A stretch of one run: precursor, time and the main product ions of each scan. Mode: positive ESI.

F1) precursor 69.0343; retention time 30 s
```text
69.0343; 1.000
53.0031; 0.124
54.0065; 0.008
```

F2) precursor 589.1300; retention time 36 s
```text
589.1313; 1.000
237.0287; 0.901
483.1034; 0.720
219.0180; 0.654
423.0821; 0.536
381.0713; 0.384
297.0282; 0.372
441.0925; 0.320
279.0396; 0.240
261.0284; 0.211
484.1073; 0.183
303.0392; 0.179
201.0069; 0.162
98.9759; 0.152
```

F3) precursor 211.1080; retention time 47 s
```text
176.0710; 1.000
194.0817; 0.728
193.0975; 0.502
211.1064; 0.500
148.0761; 0.283
111.0922; 0.272
98.0607; 0.264
87.0448; 0.217
97.0291; 0.205
166.0865; 0.200
108.0450; 0.198
134.0605; 0.167
126.0554; 0.143
177.0746; 0.133
```

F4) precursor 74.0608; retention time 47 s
```text
74.0608; 1.000
56.0504; 0.705
57.0344; 0.173
58.0660; 0.126
57.0707; 0.073
57.0536; 0.042
57.0455; 0.032
58.0296; 0.013
```

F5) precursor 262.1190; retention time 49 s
```text
107.0497; 1.000
156.0771; 0.972
110.0718; 0.848
216.1233; 0.400
244.1185; 0.337
72.0816; 0.262
154.0863; 0.158
84.0816; 0.153
172.0971; 0.147
118.0866; 0.147
130.0867; 0.116
198.1138; 0.113
127.0396; 0.113
97.0290; 0.100
```

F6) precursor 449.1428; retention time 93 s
```text
449.1432; 1.000
137.0601; 0.939
70.0660; 0.216
107.0497; 0.214
271.0807; 0.186
167.0708; 0.152
191.0710; 0.104
253.0712; 0.053
203.0705; 0.052
243.0875; 0.048
123.0446; 0.043
116.0712; 0.042
127.0391; 0.042
72.0814; 0.042
```

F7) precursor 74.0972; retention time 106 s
```text
74.0972; 1.000
56.0504; 0.392
57.0344; 0.101
57.0538; 0.023
58.0660; 0.019
57.0707; 0.017
58.0295; 0.016
```

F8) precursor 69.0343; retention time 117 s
```text
69.0343; 1.000
53.0031; 0.156
54.0065; 0.008
53.9984; 0.006
```

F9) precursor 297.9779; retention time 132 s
```text
243.9674; 1.000
225.9568; 0.490
244.9684; 0.221
130.9391; 0.121
226.9595; 0.112
84.0815; 0.097
187.0014; 0.091
280.1182; 0.074
215.9727; 0.064
197.9615; 0.060
269.9835; 0.054
113.0600; 0.034
107.0496; 0.033
70.0658; 0.032
```

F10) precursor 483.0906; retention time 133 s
```text
483.0900; 1.000
107.0497; 0.132
465.1719; 0.039
70.0657; 0.026
100.8918; 0.016
```

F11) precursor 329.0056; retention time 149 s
```text
98.9848; 1.000
137.0601; 0.340
174.9927; 0.134
245.1288; 0.109
252.9980; 0.077
311.1620; 0.068
120.0811; 0.063
176.9896; 0.061
116.9952; 0.042
122.0967; 0.041
150.0916; 0.033
251.0005; 0.032
179.1174; 0.028
134.0966; 0.028
```

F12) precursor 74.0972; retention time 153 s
```text
74.0972; 1.000
56.0504; 0.325
57.0344; 0.086
58.0296; 0.038
57.0536; 0.023
58.0660; 0.023
```

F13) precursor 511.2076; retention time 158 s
```text
188.0711; 1.000
205.0977; 0.538
146.0605; 0.435
189.0748; 0.119
144.0812; 0.099
206.1009; 0.073
118.0658; 0.031
132.0805; 0.024
171.0648; 0.023
159.0918; 0.021
147.0639; 0.020
217.0165; 0.016
130.0656; 0.016
215.1879; 0.015
```

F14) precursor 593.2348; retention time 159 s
```text
188.0711; 1.000
205.0976; 0.653
146.0602; 0.403
189.0742; 0.144
401.9137; 0.040
222.0553; 0.033
310.1787; 0.031
126.0611; 0.031
59.9929; 0.029
```

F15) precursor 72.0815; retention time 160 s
```text
72.0816; 1.000
55.0552; 0.573
57.0582; 0.208
56.0585; 0.036
56.0504; 0.036
53.0395; 0.028
53.0032; 0.011
58.0616; 0.008
55.0188; 0.007
```

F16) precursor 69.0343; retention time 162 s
```text
69.0343; 1.000
53.0031; 0.191
54.0065; 0.009
53.9985; 0.006
```

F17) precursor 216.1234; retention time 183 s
```text
174.1130; 1.000
156.1024; 0.746
216.1221; 0.554
155.0707; 0.366
170.0816; 0.320
81.0343; 0.303
173.0816; 0.298
84.0816; 0.268
87.0448; 0.219
128.0713; 0.216
111.0446; 0.212
129.0553; 0.176
88.0765; 0.169
86.0608; 0.162
```

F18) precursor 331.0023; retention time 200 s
```text
98.9849; 1.000
107.0498; 0.200
176.9895; 0.114
174.9923; 0.072
252.9972; 0.048
116.9953; 0.028
254.9949; 0.025
201.1029; 0.022
151.0394; 0.021
308.8979; 0.017
70.0656; 0.016
121.0654; 0.016
100.9889; 0.015
177.8581; 0.013
```

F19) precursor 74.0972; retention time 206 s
```text
74.0972; 1.000
56.0504; 0.238
57.0344; 0.065
58.0296; 0.043
57.0537; 0.013
58.0660; 0.005
```

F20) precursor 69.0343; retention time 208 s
```text
69.0344; 1.000
53.0032; 0.174
```

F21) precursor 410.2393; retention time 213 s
```text
203.1283; 1.000
171.1019; 0.608
127.0391; 0.509
410.2401; 0.263
390.0860; 0.188
148.9960; 0.185
345.2709; 0.181
```

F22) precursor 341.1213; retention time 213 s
```text
341.1201; 1.000
85.0290; 0.033
107.0500; 0.028
137.0599; 0.026
303.3762; 0.024
213.8329; 0.023
217.7446; 0.023
145.0502; 0.022
127.0393; 0.022
283.7651; 0.021
203.0543; 0.021
103.0534; 0.020
103.9122; 0.018
```

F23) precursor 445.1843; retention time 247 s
```text
271.7882; 1.000
108.1276; 0.792
```

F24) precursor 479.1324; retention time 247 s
```text
123.0440; 1.000
283.0809; 0.999
107.0498; 0.646
187.0602; 0.617
135.0899; 0.597
104.0371; 0.593
161.1703; 0.568
50.9165; 0.456
```

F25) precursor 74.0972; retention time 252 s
```text
74.0972; 1.000
56.0504; 0.216
57.0344; 0.049
58.0296; 0.042
57.0537; 0.019
58.0660; 0.006
```

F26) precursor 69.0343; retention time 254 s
```text
69.0344; 1.000
53.0031; 0.173
54.0067; 0.011
```

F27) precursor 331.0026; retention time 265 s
```text
98.9848; 1.000
107.0498; 0.198
176.9893; 0.117
174.9923; 0.080
252.9979; 0.069
254.9952; 0.033
87.0448; 0.023
116.9952; 0.021
127.0394; 0.020
331.0019; 0.018
101.0016; 0.015
308.9017; 0.015
137.0596; 0.014
164.0715; 0.014
```

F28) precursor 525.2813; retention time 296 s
```text
144.0812; 1.000
161.1078; 0.346
145.0848; 0.110
162.1111; 0.045
```

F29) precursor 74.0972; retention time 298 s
```text
74.0972; 1.000
56.0504; 0.214
57.0344; 0.053
58.0297; 0.032
57.0537; 0.015
58.0660; 0.009
```

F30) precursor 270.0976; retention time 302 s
```text
108.0450; 1.000
270.0963; 0.959
252.0872; 0.939
126.0554; 0.614
85.0291; 0.534
253.1086; 0.449
109.0291; 0.446
127.0392; 0.412
204.0664; 0.367
164.0711; 0.366
122.0601; 0.359
224.0921; 0.320
81.0341; 0.295
99.0445; 0.287
```

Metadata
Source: Cyrtopodium glutiniferum
Acquired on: Q Exactive Plus
Preparation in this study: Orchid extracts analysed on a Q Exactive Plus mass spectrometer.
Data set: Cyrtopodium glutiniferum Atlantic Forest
